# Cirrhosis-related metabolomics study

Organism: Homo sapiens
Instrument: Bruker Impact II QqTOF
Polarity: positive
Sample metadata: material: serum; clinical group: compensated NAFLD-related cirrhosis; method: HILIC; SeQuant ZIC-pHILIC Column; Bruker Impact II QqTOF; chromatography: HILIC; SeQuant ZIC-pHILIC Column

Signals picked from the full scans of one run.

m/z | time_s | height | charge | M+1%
173.123 | 163 | 5.0e3 | - | -
327.208 | 163 | 4.1e3 | - | -
242.181 | 163 | 3.6e3 | - | -
386.245 | 163 | 3.6e3 | - | -
157.127 | 163 | 3.2e3 | - | -
105.095 | 163 | 3.0e3 | - | -
430.271 | 163 | 2.8e3 | - | -
665.252 | 163 | 2.7e3 | - | -
226.186 | 166 | 2.0e4 | 1 | 17
244.197 | 166 | 1.6e4 | - | -
300.209 | 166 | 1.2e4 | - | -
283.182 | 166 | 9.7e3 | - | -
341.218 | 166 | 4.9e3 | - | -
361.232 | 166 | 4.3e3 | - | -
342.220 | 166 | 3.2e3 | - | -
143.075 | 166 | 3.0e3 | - | -
243.130 | 166 | 2.7e3 | - | -
139.116 | 166 | 2.6e3 | - | -
199.139 | 166 | 2.6e3 | - | -
239.155 | 169 | 2.6e4 | - | -
396.282 | 169 | 5.6e3 | - | -
377.239 | 169 | 4.3e3 | - | -
190.113 | 169 | 3.0e3 | - | -
187.102 | 172 | 1.7e4 | 1 | 12
205.113 | 172 | 7.1e3 | - | -
375.223 | 172 | 6.7e3 | 1 | 32
256.182 | 172 | 5.7e3 | - | -
173.086 | 172 | 5.2e3 | - | -
151.080 | 172 | 3.9e3 | - | -
372.281 | 172 | 3.0e3 | - | -
123.085 | 172 | 2.7e3 | - | -
357.213 | 172 | 2.7e3 | - | -
169.091 | 175 | 4.5e3 | - | -
490.294 | 175 | 4.0e3 | - | -
273.176 | 175 | 3.7e3 | - | -
185.123 | 175 | 3.5e3 | - | -
412.276 | 175 | 3.0e3 | - | -
167.112 | 175 | 2.6e3 | - | -
195.128 | 178 | 1.3e5 | 1 | 9
165.117 | 178 | 1.3e4 | - | -
353.239 | 178 | 5.0e3 | 1 | 24
446.268 | 178 | 4.7e3 | - | -
133.091 | 178 | 4.6e3 | - | -
89.063 | 178 | 4.4e3 | - | -
212.170 | 178 | 3.6e3 | - | -
301.125 | 178 | 2.9e3 | - | -
184.139 | 181 | 1.1e4 | - | -
202.150 | 181 | 7.8e3 | - | -
212.155 | 181 | 5.3e3 | - | -
402.241 | 181 | 5.1e3 | - | -
333.212 | 181 | 4.1e3 | - | -
358.214 | 181 | 3.5e3 | - | -
114.096 | 184 | 3.1e4 | 1 | 7
351.224 | 184 | 1.7e4 | 1 | 22
315.202 | 184 | 8.0e3 | 1 | 26
369.234 | 184 | 4.4e3 | 1 | 30
171.107 | 187 | 6.2e3 | - | -
198.155 | 187 | 4.2e3 | - | -
144.107 | 187 | 3.8e3 | - | -
114.071 | 195 | 3.8e3 | - | -
185.134 | 204 | 1.1e5 | 1 | 11
151.102 | 204 | 6.8e4 | 1 | 8
89.063 | 204 | 7.4e3 | - | -
168.128 | 204 | 7.1e3 | - | -
125.112 | 204 | 3.5e3 | - | -
333.151 | 207 | 3.7e4 | 1 | 22
126.096 | 207 | 9.0e3 | - | -
143.123 | 207 | 2.8e3 | - | -
581.248 | 210 | 3.7e3 | - | -
767.396 | 210 | 3.1e3 | 1 | 53
100.080 | 213 | 7.5e4 | 1 | 5
583.263 | 213 | 1.1e4 | 1 | 40
199.149 | 213 | 3.2e3 | - | -
238.096 | 216 | 2.3e4 | 1 | 15
153.096 | 222 | 5.9e3 | - | -
232.161 | 225 | 6.6e3 | - | -
203.134 | 236 | 1.0e4 | - | -
220.160 | 236 | 6.0e3 | - | -
213.104 | 236 | 5.3e3 | - | -
185.123 | 236 | 5.2e3 | - | -
601.343 | 236 | 4.1e3 | - | -
231.129 | 236 | 3.6e3 | - | -
583.332 | 236 | 2.8e3 | - | -
435.259 | 236 | 2.7e3 | - | -
582.254 | 239 | 3.6e3 | - | -
170.123 | 239 | 2.8e3 | - | -
181.077 | 242 | 1.9e5 | 1 | 8
591.324 | 242 | 5.0e3 | 1 | 35
199.104 | 242 | 4.6e3 | - | -
639.323 | 242 | 4.1e3 | 1 | 36
217.113 | 242 | 4.1e3 | - | -
118.091 | 242 | 4.0e3 | - | -
617.337 | 242 | 2.7e3 | - | -
615.323 | 245 | 7.0e3 | 1 | 29
361.144 | 245 | 3.2e3 | - | -
774.551 | 245 | 2.7e3 | 1 | 44
781.407 | 245 | 2.7e3 | - | -
745.529 | 248 | 2.8e3 | - | -
450.329 | 251 | 1.2e4 | 1 | 27
806.573 | 251 | 3.2e3 | - | -
